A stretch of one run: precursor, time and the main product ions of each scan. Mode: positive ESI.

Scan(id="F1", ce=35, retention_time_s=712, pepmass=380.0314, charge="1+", mass=[311.9402], y=[1.00])

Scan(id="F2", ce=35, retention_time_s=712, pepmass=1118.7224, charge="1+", mass=[429.4174], y=[1.00])

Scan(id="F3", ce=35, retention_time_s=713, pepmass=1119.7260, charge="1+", mass=[516.2337,1033.2260], y=[1.00,0.90])

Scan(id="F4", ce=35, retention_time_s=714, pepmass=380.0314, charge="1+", mass=[311.9295], y=[1.00])

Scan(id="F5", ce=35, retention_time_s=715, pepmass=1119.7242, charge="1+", mass=[1008.7180,1086.9485], y=[0.25,1.00])

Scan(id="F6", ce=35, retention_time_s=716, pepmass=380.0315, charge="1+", mass=[311.9276], y=[1.00])

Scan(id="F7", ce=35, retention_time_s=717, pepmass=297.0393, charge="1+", mass=[135.9648,237.0563,251.1193,252.1148,254.9263,269.0634,278.8904,279.9550,281.0390,288.7533], y=[0.09,0.06,0.12,0.09,0.06,0.04,1.00,0.08,0.16,0.05])

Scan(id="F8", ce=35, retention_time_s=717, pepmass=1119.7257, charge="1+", mass=[796.4712,891.3425,1078.1215], y=[0.51,0.84,1.00])

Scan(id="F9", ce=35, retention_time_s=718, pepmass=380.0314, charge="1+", mass=[311.9220], y=[1.00])

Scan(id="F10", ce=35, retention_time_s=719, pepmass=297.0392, mass=[136.1727,216.1474,247.7568,251.0163,253.0866,255.1040,260.9934,279.1207,280.2167,281.1325], y=[0.24,0.05,0.04,0.09,0.10,0.05,0.06,1.00,0.10,0.20])

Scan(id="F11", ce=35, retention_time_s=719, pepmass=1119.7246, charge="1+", mass=[1021.5903], y=[1.00])

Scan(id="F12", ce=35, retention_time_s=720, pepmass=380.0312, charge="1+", mass=[311.8850], y=[1.00])

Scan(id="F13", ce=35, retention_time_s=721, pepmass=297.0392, mass=[136.1494,163.1753,195.0689,197.0047,203.1350,213.2411,223.1103,232.9742,237.1313,241.1475,243.1772,250.2236,251.1662,261.1566,269.1604,277.0350,279.2031,280.1745,281.2317], y=[1.00,0.06,0.05,0.08,0.07,0.12,0.05,0.07,0.16,0.09,0.05,0.05,0.23,0.13,0.10,0.09,0.94,0.36,0.13])

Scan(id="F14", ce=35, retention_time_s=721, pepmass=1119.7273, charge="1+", mass=[372.0091], y=[1.00])

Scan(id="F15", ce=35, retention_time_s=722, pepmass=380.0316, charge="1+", mass=[311.9298], y=[1.00])

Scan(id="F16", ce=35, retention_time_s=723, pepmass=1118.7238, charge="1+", mass=[890.7688], y=[1.00])

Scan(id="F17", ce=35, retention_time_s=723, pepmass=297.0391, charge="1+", mass=[136.1334,237.2708,251.2144,252.0888,277.2391,279.0478,280.0309,281.1682], y=[1.00,0.05,0.05,0.06,0.05,0.39,0.48,0.07])

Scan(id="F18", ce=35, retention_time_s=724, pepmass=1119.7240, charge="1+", mass=[683.1088,1033.9670,1091.7012], y=[0.95,1.00,0.30])

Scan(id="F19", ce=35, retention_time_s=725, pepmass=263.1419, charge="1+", mass=[86.2671,132.1385], y=[0.08,1.00])

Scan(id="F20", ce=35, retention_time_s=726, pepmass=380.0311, mass=[311.9956], y=[1.00])

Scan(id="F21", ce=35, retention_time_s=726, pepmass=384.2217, mass=[132.1097], y=[1.00])

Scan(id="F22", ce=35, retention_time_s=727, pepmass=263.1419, mass=[86.1707,132.1551], y=[0.09,1.00])

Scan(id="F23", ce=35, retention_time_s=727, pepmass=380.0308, mass=[311.9171], y=[1.00])

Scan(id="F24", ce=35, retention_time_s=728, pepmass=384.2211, mass=[132.1335], y=[1.00])

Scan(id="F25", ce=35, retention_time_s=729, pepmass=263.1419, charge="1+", mass=[86.2368,132.1259], y=[0.08,1.00])

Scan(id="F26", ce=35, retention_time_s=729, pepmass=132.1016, mass=[86.1382], y=[1.00])

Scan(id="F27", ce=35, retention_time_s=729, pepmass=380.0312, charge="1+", mass=[311.9464], y=[1.00])

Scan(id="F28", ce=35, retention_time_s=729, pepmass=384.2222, mass=[142.0414,145.0847,201.7962,203.2040,217.2756,237.0919,245.1529,252.0301,253.0952,264.0467,265.9917,267.1819,269.2204,269.9660,285.1469,291.2026,306.0739,315.0154,315.9984,322.2805,340.0162,365.8845,366.7675,367.3734,368.8052,374.9660], y=[0.09,0.06,0.10,0.10,0.08,0.19,0.05,0.32,1.00,0.16,0.17,0.05,0.12,0.10,0.07,0.05,0.08,0.48,0.32,0.07,0.08,0.31,0.22,0.05,0.04,0.08])

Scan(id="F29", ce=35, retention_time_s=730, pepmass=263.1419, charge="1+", mass=[86.1715,132.1161], y=[0.08,1.00])

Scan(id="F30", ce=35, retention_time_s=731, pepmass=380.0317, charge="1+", mass=[311.9523], y=[1.00])

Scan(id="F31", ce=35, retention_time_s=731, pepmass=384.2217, mass=[132.1148], y=[1.00])

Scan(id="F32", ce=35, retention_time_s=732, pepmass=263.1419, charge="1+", mass=[86.2617,132.1158], y=[0.07,1.00])

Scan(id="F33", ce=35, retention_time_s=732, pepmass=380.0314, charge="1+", mass=[311.9429], y=[1.00])

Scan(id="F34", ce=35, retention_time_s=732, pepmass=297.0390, mass=[121.0491,136.1565,169.2171,196.2080,233.2738,242.9238,250.9724,253.1024,255.0058,265.0572,272.9954,279.0782,280.1285,281.0441], y=[0.04,1.00,0.04,0.05,0.05,0.07,0.06,0.07,0.07,0.05,0.05,0.70,0.52,0.17])

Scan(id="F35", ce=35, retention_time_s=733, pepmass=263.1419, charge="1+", mass=[86.1818,132.1201], y=[0.08,1.00])

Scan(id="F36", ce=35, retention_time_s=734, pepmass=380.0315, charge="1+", mass=[311.9674], y=[1.00])

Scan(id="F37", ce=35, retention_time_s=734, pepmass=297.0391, mass=[136.1723,179.9368,240.8773,251.1888,256.0682,261.1129,278.9895,280.0730,281.2414], y=[0.45,0.05,0.07,0.15,0.11,0.09,1.00,0.20,0.11])

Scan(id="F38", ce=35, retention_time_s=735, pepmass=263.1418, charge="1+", mass=[86.2003,132.0930], y=[0.09,1.00])

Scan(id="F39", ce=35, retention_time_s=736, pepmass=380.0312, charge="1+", mass=[312.0503], y=[1.00])

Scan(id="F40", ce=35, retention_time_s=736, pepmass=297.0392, mass=[136.1548,161.1449,221.2296,251.2564,252.2376,253.1606,255.2863,269.1697,274.1087,276.9802,278.8992,280.1047,281.1489], y=[0.53,0.19,0.10,0.22,0.07,0.05,0.05,0.14,0.05,0.05,1.00,0.42,0.10])

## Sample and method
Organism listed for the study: Brassica oleracea var. capitata
MS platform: LTQ-FT (Thermo Fisher Scientific)
Sample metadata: tissue: leaf; cultivar: Hatukoi; organism: Brassica oleracea var. capitata
Dataset: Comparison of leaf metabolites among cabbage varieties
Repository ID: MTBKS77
